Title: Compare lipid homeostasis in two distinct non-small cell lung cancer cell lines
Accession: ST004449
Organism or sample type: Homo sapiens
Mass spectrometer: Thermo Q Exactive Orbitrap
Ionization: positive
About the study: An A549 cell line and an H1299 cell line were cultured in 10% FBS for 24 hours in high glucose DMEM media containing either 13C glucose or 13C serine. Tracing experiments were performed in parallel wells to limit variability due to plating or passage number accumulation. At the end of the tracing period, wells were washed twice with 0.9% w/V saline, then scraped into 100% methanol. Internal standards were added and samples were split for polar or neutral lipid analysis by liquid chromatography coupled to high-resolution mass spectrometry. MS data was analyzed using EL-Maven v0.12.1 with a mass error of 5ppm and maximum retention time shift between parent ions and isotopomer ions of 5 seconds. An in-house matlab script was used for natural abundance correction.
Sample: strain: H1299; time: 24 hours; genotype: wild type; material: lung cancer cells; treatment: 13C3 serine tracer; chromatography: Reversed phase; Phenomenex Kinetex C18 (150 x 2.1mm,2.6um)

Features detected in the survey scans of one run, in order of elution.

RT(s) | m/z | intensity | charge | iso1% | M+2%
757 | 826.558 | 4.9e5 | - | - | -
757 | 894.605 | 2.0e5 | - | - | -
757 | 803.556 | 7.1e5 | - | - | -
757 | 734.569 | 4.0e5 | - | - | -
757 | 766.522 | 2.7e5 | 1 | 53 | -
757 | 629.400 | 2.2e5 | - | - | -
757 | 798.525 | 2.2e5 | - | - | -
757 | 901.580 | 2.1e5 | - | - | -
757 | 628.398 | 2.1e5 | - | - | -
757 | 799.529 | 2.0e5 | - | - | -
757 | 681.573 | 1.6e5 | - | - | -
757 | 613.555 | 1.5e5 | - | - | -
758 | 617.549 | 1.4e6 | 1 | 45 | -
758 | 790.561 | 1.0e6 | - | - | -
758 | 877.579 | 3.0e5 | - | - | -
758 | 619.392 | 2.2e5 | - | - | -
758 | 676.490 | 2.0e5 | 1 | 56 | -
758 | 638.501 | 1.8e5 | - | - | -
758 | 732.949 | 3.3e5 | 2 | 101 | -
759 | 1426.135 | 7.3e5 | 1 | 103 | -
759 | 680.514 | 3.0e5 | - | - | -
759 | 1421.104 | 2.5e5 | - | - | -
759 | 628.899 | 2.4e5 | - | - | -
759 | 911.562 | 1.2e6 | 1 | 45 | -
759 | 864.639 | 9.7e5 | 1 | 66 | 57
759 | 691.546 | 8.3e5 | 1 | 32 | -
759 | 595.558 | 8.2e5 | - | - | -
759 | 540.503 | 3.0e5 | - | - | -
759 | 597.486 | 1.8e5 | - | - | -
759 | 742.518 | 1.6e5 | - | - | -
760 | 1483.120 | 4.7e5 | 1 | 137 | 82
760 | 760.489 | 3.5e5 | - | - | -
760 | 1423.116 | 2.4e5 | - | - | -
760 | 1459.121 | 6.4e5 | 1 | 94 | 58
760 | 743.536 | 2.7e5 | - | - | -
760 | 514.285 | 2.5e5 | - | - | -
760 | 1077.341 | 2.2e5 | 2 | 112 | -
760 | 1433.105 | 1.8e5 | 1 | 104 | -
761 | 714.505 | 1.2e6 | 1 | 53 | 42
761 | 864.574 | 9.0e5 | - | - | -
761 | 868.588 | 8.0e5 | - | - | -
761 | 741.531 | 7.2e5 | - | - | -
761 | 723.049 | 3.7e5 | - | - | -
761 | 971.720 | 2.6e5 | - | - | -
761 | 970.718 | 2.2e5 | - | - | -
761 | 1495.132 | 1.8e5 | - | - | -
762 | 510.487 | 5.7e5 | 1 | 35 | -
762 | 1428.137 | 3.9e5 | 1 | 88 | 64
762 | 709.594 | 3.5e5 | - | - | -
762 | 1262.819 | 2.4e5 | - | - | -
762 | 853.572 | 2.1e5 | - | - | -
762 | 832.594 | 8.5e5 | 1 | 40 | -
762 | 856.592 | 7.7e5 | 1 | 57 | -
762 | 1557.136 | 1.5e5 | - | - | -
763 | 861.546 | 7.8e5 | 1 | 60 | -
763 | 661.527 | 5.3e5 | 1 | 39 | -
763 | 1210.812 | 4.0e5 | - | - | -
763 | 1511.138 | 2.6e5 | - | - | -
763 | 641.432 | 2.3e5 | - | - | -
763 | 776.580 | 1.1e6 | 1 | 43 | -
763 | 662.511 | 5.8e5 | 1 | 44 | -
763 | 512.494 | 2.2e5 | - | - | -
763 | 1447.122 | 1.8e5 | - | - | -
763 | 575.503 | 1.8e5 | - | - | -
764 | 835.621 | 1.3e6 | 1 | 55 | -
764 | 818.594 | 1.1e6 | 1 | 33 | 14
764 | 539.522 | 1.1e6 | - | - | -
764 | 540.526 | 8.4e5 | 1 | 33 | -
764 | 876.551 | 3.7e5 | 1 | 42 | -
764 | 1424.125 | 3.0e5 | 1 | 107 | -
764 | 502.498 | 2.3e5 | - | - | -
764 | 702.214 | 1.7e5 | - | - | -
764 | 1409.105 | 1.2e6 | 1 | 79 | 81
764 | 695.630 | 4.9e5 | 1 | 59 | -
764 | 1211.817 | 2.9e5 | 1 | 60 | -
764 | 738.526 | 2.2e5 | 1 | 55 | -
764 | 1422.112 | 2.2e5 | - | - | -
765 | 666.507 | 7.7e5 | 1 | 53 | -
765 | 1560.100 | 2.3e5 | 1 | 110 | -
765 | 935.562 | 1.9e5 | - | - | -
765 | 998.288 | 1.3e6 | 1 | 97 | 89
765 | 551.503 | 6.8e5 | - | - | -
765 | 913.580 | 5.6e5 | - | - | -
765 | 876.640 | 5.0e5 | 1 | 64 | 38
765 | 736.645 | 1.6e5 | - | - | -
766 | 641.550 | 6.9e5 | 1 | 54 | -
766 | 901.579 | 3.1e5 | - | - | -
766 | 802.559 | 3.0e5 | - | - | -
766 | 523.472 | 1.9e5 | - | - | -
766 | 948.329 | 1.7e5 | - | - | -
766 | 687.577 | 1.7e5 | - | - | -
766 | 1450.084 | 4.0e5 | 1 | 94 | 64
766 | 764.591 | 3.7e5 | - | - | -
766 | 716.571 | 3.0e5 | - | - | -
766 | 1428.085 | 2.8e5 | 1 | 66 | 61
766 | 762.543 | 2.3e5 | - | - | -
767 | 1486.084 | 1.4e6 | 1 | 84 | 38
767 | 783.562 | 1.2e6 | - | - | -
767 | 839.552 | 8.6e5 | - | - | -
767 | 744.494 | 8.3e5 | 1 | 45 | -
767 | 1462.085 | 6.0e5 | 1 | 75 | -
767 | 1514.102 | 5.4e5 | 1 | 79 | -
767 | 1434.049 | 3.3e5 | 1 | 96 | -
767 | 641.590 | 3.1e5 | - | - | -
767 | 1536.099 | 2.8e5 | 1 | 135 | 72
767 | 1512.100 | 2.7e5 | - | - | -
767 | 812.522 | 5.0e5 | 1 | 74 | -
767 | 852.550 | 4.2e5 | - | - | -
767 | 873.585 | 2.6e5 | - | - | -
768 | 814.530 | 7.0e5 | 1 | 35 | -
768 | 720.495 | 4.4e5 | - | - | -
768 | 665.494 | 3.5e5 | - | - | -
768 | 810.522 | 3.4e5 | 1 | 44 | -
768 | 613.555 | 3.2e5 | 1 | 40 | -
768 | 729.021 | 2.8e5 | - | - | -
768 | 786.478 | 2.1e5 | - | - | -
768 | 699.246 | 2.0e5 | - | - | -
768 | 637.550 | 4.9e5 | - | - | -
768 | 712.557 | 4.8e5 | - | - | -
768 | 767.554 | 4.5e5 | - | - | -
768 | 714.564 | 2.6e5 | - | - | -
768 | 974.749 | 2.0e5 | - | - | -
769 | 676.527 | 9.7e5 | 1 | 49 | -
769 | 640.587 | 6.6e5 | - | - | -
769 | 1571.110 | 2.1e5 | - | - | -
769 | 718.578 | 2.0e5 | - | - | -
769 | 678.505 | 1.5e5 | - | - | -
769 | 961.539 | 9.2e5 | 2 | 91 | -
769 | 664.491 | 5.4e5 | - | - | -
769 | 912.565 | 4.7e5 | - | - | -
769 | 963.045 | 4.3e5 | - | - | -
769 | 721.499 | 3.4e5 | - | - | -
769 | 1513.102 | 2.3e5 | - | - | -
769 | 1268.856 | 1.9e5 | - | - | -
770 | 738.542 | 9.4e5 | 1 | 50 | -
770 | 1265.846 | 8.0e5 | 1 | 72 | 55
770 | 638.554 | 2.2e5 | - | - | -
770 | 581.308 | 2.2e5 | - | - | -
770 | 853.554 | 2.0e5 | - | - | -
770 | 1468.925 | 2.0e5 | 1 | 90 | -
770 | 962.543 | 7.8e5 | 1 | 26 | -
770 | 1730.152 | 3.3e5 | 1 | 78 | -
770 | 744.281 | 2.1e5 | - | - | -
770 | 1752.135 | 1.8e5 | - | - | -
771 | 577.518 | 1.5e6 | 1 | 43 | -
771 | 641.302 | 9.9e5 | 1 | 31 | -
771 | 760.628 | 7.6e5 | 1 | 60 | 18
771 | 539.162 | 3.9e5 | - | - | -
771 | 666.496 | 3.6e5 | - | - | -
771 | 903.535 | 3.5e5 | 1 | 57 | -
771 | 644.509 | 2.6e5 | - | - | -
771 | 1034.699 | 1.9e5 | - | - | -
771 | 1754.145 | 1.7e5 | - | - | -
771 | 1922.075 | 1.7e5 | - | - | -
771 | 663.453 | 1.6e5 | - | - | -
771 | 879.820 | 1.3e6 | - | - | -
771 | 788.522 | 1.0e6 | 1 | 59 | -
771 | 1052.709 | 8.2e5 | 1 | 55 | 41
771 | 766.595 | 6.4e5 | 1 | 50 | -
771 | 601.600 | 6.3e5 | 1 | 33 | -
771 | 601.486 | 3.6e5 | - | - | -
771 | 852.792 | 2.8e5 | - | - | -
771 | 765.562 | 2.5e5 | - | - | -
771 | 726.507 | 1.9e5 | - | - | -
771 | 956.861 | 1.7e5 | - | - | -
771 | 812.697 | 1.6e5 | - | - | -
771 | 705.525 | 1.5e5 | - | - | -
772 | 696.496 | 1.2e6 | 1 | 51 | -
772 | 702.506 | 8.3e5 | 1 | 62 | -
772 | 714.542 | 5.0e5 | - | - | -
772 | 736.646 | 3.2e5 | - | - | -
772 | 798.644 | 3.1e5 | - | - | -
772 | 632.632 | 2.1e5 | - | - | -
772 | 518.449 | 1.7e5 | - | - | -
772 | 751.571 | 1.6e5 | - | - | -
772 | 691.621 | 1.5e5 | - | - | -
772 | 736.584 | 1.1e6 | 1 | 62 | -
772 | 737.638 | 9.8e5 | - | - | -
772 | 918.614 | 7.3e5 | 1 | 51 | -
772 | 1108.069 | 6.1e5 | 1 | 66 | -
772 | 1658.141 | 4.4e5 | 1 | 65 | 63
772 | 564.523 | 4.1e5 | - | - | -
772 | 593.550 | 3.3e5 | 1 | 61 | -
772 | 876.801 | 2.3e5 | 1 | 82 | -
772 | 948.883 | 2.2e5 | - | - | -
772 | 798.564 | 1.7e5 | - | - | -
772 | 630.494 | 1.6e5 | - | - | -
773 | 785.578 | 8.8e5 | - | - | -
773 | 507.526 | 8.0e5 | 1 | 37 | -
773 | 864.266 | 6.7e5 | 1 | 69 | 62
773 | 880.825 | 4.2e5 | 1 | 63 | -
773 | 1656.135 | 3.2e5 | 1 | 75 | -
773 | 535.366 | 3.1e5 | - | - | -
773 | 661.616 | 2.8e5 | - | - | -
773 | 697.478 | 2.4e5 | - | - | -
773 | 1074.690 | 2.1e5 | - | - | -
773 | 804.611 | 2.0e5 | - | - | -
773 | 752.557 | 2.0e5 | - | - | -
774 | 828.551 | 1.4e6 | - | - | -
774 | 716.558 | 1.1e6 | 1 | 34 | -
774 | 937.577 | 7.6e5 | 1 | 59 | -
774 | 1585.128 | 4.5e5 | 1 | 127 | 96
774 | 715.546 | 4.2e5 | - | - | -
774 | 581.503 | 3.3e5 | - | - | -
774 | 730.686 | 3.1e5 | - | - | -
774 | 521.528 | 2.3e5 | - | - | -
774 | 851.616 | 1.6e5 | - | - | -
775 | 740.557 | 1.5e6 | 1 | 45 | -
775 | 558.485 | 3.2e5 | - | - | -
775 | 686.555 | 5.8e5 | - | - | -
775 | 1583.120 | 4.4e5 | 1 | 121 | -
775 | 590.598 | 2.6e5 | - | - | -
775 | 1512.100 | 1.8e5 | - | - | -
775 | 737.389 | 1.7e5 | - | - | -
776 | 778.566 | 6.5e5 | - | - | -
776 | 687.560 | 5.0e5 | - | - | -
776 | 726.588 | 4.1e5 | 1 | 57 | -
776 | 531.461 | 3.0e5 | - | - | -
776 | 831.525 | 2.8e5 | - | - | -
776 | 1438.084 | 1.0e6 | 1 | 90 | 43
776 | 1488.093 | 8.5e5 | 1 | 54 | -
776 | 1588.132 | 5.1e5 | - | - | -
776 | 623.386 | 4.8e5 | 1 | 52 | -
776 | 1522.106 | 4.7e5 | - | - | -
776 | 1470.191 | 2.7e5 | - | - | -
776 | 1546.094 | 2.2e5 | - | - | -
777 | 751.527 | 5.2e5 | - | - | -
777 | 776.521 | 3.8e5 | - | - | -
777 | 1120.309 | 3.4e5 | 1 | 73 | -
777 | 827.616 | 2.7e5 | - | - | -
777 | 1525.114 | 8.0e5 | 1 | 128 | 95
777 | 799.544 | 4.2e5 | - | - | -
777 | 795.593 | 3.8e5 | - | - | -
777 | 1541.126 | 3.1e5 | - | - | -
777 | 1110.320 | 3.0e5 | - | - | -
777 | 727.765 | 2.4e5 | - | - | -
778 | 770.509 | 1.4e6 | 1 | 50 | -
778 | 1486.082 | 9.3e5 | 1 | 93 | -
778 | 1523.109 | 5.3e5 | 1 | 87 | -
778 | 661.435 | 3.0e5 | - | - | -
778 | 786.504 | 2.9e5 | - | - | -
778 | 806.478 | 2.7e5 | - | - | -
778 | 777.564 | 8.3e5 | - | - | -
778 | 549.487 | 7.3e5 | 1 | 53 | -
778 | 670.440 | 5.6e5 | - | - | -
778 | 822.585 | 4.8e5 | - | - | -
778 | 1502.114 | 4.5e5 | 1 | 63 | -
778 | 1547.099 | 4.0e5 | - | - | -
778 | 1497.072 | 3.9e5 | - | - | -
778 | 1337.867 | 3.7e5 | - | - | -
779 | 1515.119 | 8.1e5 | - | - | -
779 | 702.542 | 6.7e5 | - | - | -
779 | 755.037 | 5.6e5 | - | - | -
779 | 1120.811 | 5.1e5 | - | - | -
779 | 1339.874 | 4.4e5 | - | - | -
779 | 727.574 | 3.9e5 | - | - | -
779 | 675.495 | 3.2e5 | - | - | -
779 | 876.802 | 3.2e5 | - | - | -
779 | 825.975 | 3.0e5 | - | - | -
779 | 670.941 | 2.0e5 | - | - | -
779 | 740.577 | 1.6e5 | - | - | -
779 | 704.594 | 1.3e6 | - | - | -
779 | 814.984 | 1.0e6 | 2 | 110 | -
779 | 669.437 | 7.3e5 | 2 | 95 | -
779 | 703.591 | 7.3e5 | - | - | -
779 | 644.569 | 7.0e5 | 1 | 35 | -
779 | 712.489 | 5.6e5 | - | - | -
779 | 1437.135 | 5.0e5 | 1 | 82 | -
779 | 1423.057 | 4.5e5 | 1 | 83 | -
779 | 1109.817 | 3.2e5 | - | - | -
779 | 762.527 | 1.9e5 | - | - | -
779 | 540.534 | 1.9e5 | - | - | -
779 | 819.287 | 1.7e5 | - | - | -
780 | 702.589 | 9.6e5 | - | - | -
780 | 720.950 | 6.8e5 | 1 | 59 | -
780 | 1628.963 | 3.3e5 | 1 | 104 | -
780 | 704.522 | 2.8e5 | - | - | -
780 | 660.431 | 2.5e5 | - | - | -
780 | 1440.894 | 2.1e5 | - | - | -
780 | 681.523 | 1.5e5 | - | - | -
780 | 752.521 | 1.3e6 | 1 | 53 | -
780 | 663.566 | 1.2e6 | - | - | -
780 | 908.621 | 1.0e6 | 1 | 49 | -
780 | 858.591 | 9.1e5 | 1 | 33 | -
780 | 658.238 | 7.5e5 | 1 | 34 | -
780 | 1338.871 | 3.5e5 | - | - | -
780 | 746.511 | 3.2e5 | - | - | -
780 | 667.510 | 1.9e5 | - | - | -
780 | 684.568 | 1.8e5 | - | - | -
780 | 787.508 | 1.8e5 | - | - | -
781 | 643.565 | 1.4e6 | - | - | -
781 | 903.596 | 4.9e5 | 1 | 62 | -
781 | 913.576 | 4.7e5 | 1 | 56 | -
781 | 743.541 | 3.7e5 | - | - | -
781 | 920.621 | 3.7e5 | 1 | 40 | -
781 | 826.477 | 3.7e5 | 2 | 80 | -
781 | 1452.099 | 3.4e5 | 1 | 132 | -
781 | 728.576 | 3.2e5 | - | - | -
781 | 711.945 | 2.4e5 | 2 | 108 | -
781 | 834.219 | 2.2e5 | - | - | -
781 | 877.804 | 1.9e5 | - | - | -
781 | 518.449 | 1.8e5 | - | - | -
781 | 1175.814 | 7.5e5 | 1 | 90 | 68
781 | 721.453 | 4.7e5 | - | - | -
781 | 944.630 | 4.3e5 | 1 | 47 | -
781 | 713.492 | 3.3e5 | - | - | -
781 | 763.529 | 2.9e5 | - | - | -
781 | 714.494 | 2.7e5 | - | - | -
781 | 644.509 | 2.6e5 | - | - | -
781 | 835.219 | 2.5e5 | - | - | -
781 | 724.570 | 2.3e5 | - | - | -
781 | 1159.807 | 1.7e5 | - | - | -
782 | 724.953 | 1.2e6 | 2 | 64 | -
782 | 726.459 | 5.8e5 | - | - | -
782 | 664.570 | 5.4e5 | - | - | -
782 | 742.535 | 4.7e5 | - | - | -
782 | 762.600 | 3.3e5 | - | - | -
782 | 658.525 | 3.0e5 | - | - | -
782 | 588.410 | 2.8e5 | - | - | -
782 | 839.559 | 2.7e5 | - | - | -
782 | 717.563 | 2.6e5 | - | - | -
782 | 659.528 | 2.1e5 | - | - | -
782 | 531.462 | 1.9e5 | - | - | -
782 | 704.558 | 1.2e6 | 1 | 41 | -
782 | 804.574 | 6.7e5 | - | - | -
782 | 720.599 | 5.5e5 | - | - | -
782 | 745.951 | 4.2e5 | - | - | -
782 | 744.948 | 3.2e5 | 2 | 85 | -
782 | 736.444 | 2.3e5 | - | - | -
782 | 661.616 | 2.0e5 | - | - | -
782 | 634.575 | 1.7e5 | - | - | -
783 | 946.719 | 4.9e5 | 1 | 68 | -
783 | 1488.891 | 2.7e5 | 1 | 127 | 100
783 | 1157.803 | 2.6e5 | - | - | -
783 | 593.549 | 1.9e5 | - | - | -
783 | 747.516 | 1.8e5 | - | - | -
783 | 1466.909 | 1.4e6 | 1 | 71 | 52
783 | 1493.127 | 9.0e5 | - | - | -
783 | 513.537 | 3.4e5 | - | - | -
783 | 1093.889 | 2.0e5 | - | - | -
784 | 506.493 | 8.0e5 | 1 | 40 | -
784 | 725.957 | 7.4e5 | - | - | -
784 | 958.638 | 6.3e5 | 1 | 66 | -
784 | 524.503 | 4.6e5 | 1 | 28 | -
784 | 1237.814 | 4.1e5 | 1 | 69 | -
784 | 1245.819 | 3.1e5 | 1 | 81 | -
784 | 1512.099 | 3.1e5 | - | - | -
784 | 863.560 | 2.9e5 | - | - | -
784 | 673.549 | 2.8e5 | - | - | -
784 | 632.634 | 2.2e5 | - | - | -
784 | 846.594 | 2.1e5 | - | - | -
784 | 588.912 | 2.0e5 | - | - | -
784 | 773.578 | 1.9e5 | - | - | -
785 | 941.611 | 7.0e5 | 1 | 64 | -
785 | 818.580 | 5.4e5 | - | - | -
785 | 715.590 | 5.2e5 | - | - | -
785 | 1159.331 | 3.0e5 | - | - | -
785 | 696.577 | 2.9e5 | - | - | -
785 | 1287.818 | 2.7e5 | - | - | -
785 | 792.669 | 2.7e5 | - | - | -
785 | 1158.807 | 2.4e5 | - | - | -
785 | 605.513 | 1.6e5 | - | - | -
785 | 1057.867 | 1.5e5 | - | - | -
785 | 631.621 | 1.5e5 | - | - | -
785 | 1538.116 | 1.2e6 | 1 | 105 | -
785 | 714.587 | 6.6e5 | - | - | -
785 | 1552.134 | 4.3e5 | - | - | -
785 | 816.623 | 4.2e5 | 1 | 67 | -
785 | 823.587 | 2.1e5 | - | - | -
785 | 649.632 | 1.7e5 | - | - | -
786 | 796.524 | 1.1e6 | - | - | -
786 | 954.724 | 5.6e5 | 1 | 52 | 75
786 | 777.543 | 4.1e5 | - | - | -
786 | 781.052 | 3.6e5 | - | - | -
786 | 644.412 | 2.9e5 | - | - | -
786 | 1551.128 | 2.7e5 | - | - | -
786 | 827.615 | 2.4e5 | - | - | -
786 | 884.604 | 2.3e5 | - | - | -
786 | 1285.813 | 2.3e5 | - | - | -
786 | 663.454 | 1.8e5 | - | - | -
786 | 1263.830 | 1.3e6 | 1 | 96 | 95
786 | 1474.083 | 7.6e5 | 1 | 76 | 57
786 | 810.682 | 4.9e5 | 1 | 55 | 85
786 | 634.906 | 3.0e5 | - | - | -
786 | 628.538 | 2.0e5 | - | - | -
787 | 817.577 | 1.4e6 | - | - | -
787 | 862.554 | 4.4e5 | - | - | -
787 | 1612.132 | 4.1e5 | 1 | 96 | -
787 | 630.619 | 3.7e5 | - | - | -
787 | 763.583 | 3.4e5 | - | - | -
787 | 648.628 | 3.2e5 | - | - | -
787 | 776.558 | 3.0e5 | - | - | -
787 | 844.524 | 2.5e5 | - | - | -
787 | 643.409 | 2.3e5 | 2 | 78 | -
787 | 797.526 | 5.5e5 | - | - | -
787 | 1247.826 | 3.0e5 | - | - | -
787 | 1527.118 | 2.7e5 | - | - | -
787 | 1160.336 | 2.4e5 | - | - | -
787 | 795.594 | 2.1e5 | - | - | -
788 | 575.503 | 1.2e6 | 1 | 37 | -
